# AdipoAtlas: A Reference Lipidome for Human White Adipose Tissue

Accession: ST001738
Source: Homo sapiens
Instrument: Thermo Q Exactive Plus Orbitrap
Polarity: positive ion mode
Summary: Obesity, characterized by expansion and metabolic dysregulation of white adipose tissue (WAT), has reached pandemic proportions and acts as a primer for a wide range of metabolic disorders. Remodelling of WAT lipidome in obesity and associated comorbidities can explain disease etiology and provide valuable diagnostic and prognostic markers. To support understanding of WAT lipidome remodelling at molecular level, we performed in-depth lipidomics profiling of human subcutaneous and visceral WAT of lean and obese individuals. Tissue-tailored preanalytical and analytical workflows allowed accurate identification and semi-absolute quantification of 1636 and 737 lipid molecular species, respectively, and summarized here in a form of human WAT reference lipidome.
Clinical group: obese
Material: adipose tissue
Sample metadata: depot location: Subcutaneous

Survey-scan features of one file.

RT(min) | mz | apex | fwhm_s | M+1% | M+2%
14.15 | 163.098 | 1.4e7 | 4 | - | -
14.30 | 214.090 | 1.0e8 | 9 | - | -
14.30 | 158.027 | 1.1e7 | 10 | - | -
14.31 | 163.098 | 1.5e7 | 14 | - | -
14.40 | 158.027 | 9.5e6 | 3 | - | -
14.40 | 200.997 | 4.2e6 | 10 | - | -
14.41 | 214.090 | 9.0e7 | 5 | - | -
14.50 | 214.090 | 8.9e7 | 6 | - | -
14.50 | 163.098 | 1.6e7 | 8 | - | -
14.50 | 158.027 | 1.1e7 | 11 | - | -
14.65 | 199.001 | 1.1e7 | 24 | 7 | 39
14.66 | 151.098 | 5.7e6 | 11 | - | -
14.68 | 163.098 | 1.8e7 | 4 | - | -
14.75 | 163.098 | 1.9e7 | 11 | - | -
14.75 | 175.098 | 4.0e6 | 25 | - | -
14.75 | 214.090 | 1.0e8 | 25 | - | -
14.75 | 158.027 | 1.2e7 | 25 | - | -
14.90 | 151.098 | 5.2e6 | 15 | 8 | -
15.00 | 163.098 | 1.6e7 | 8 | - | -
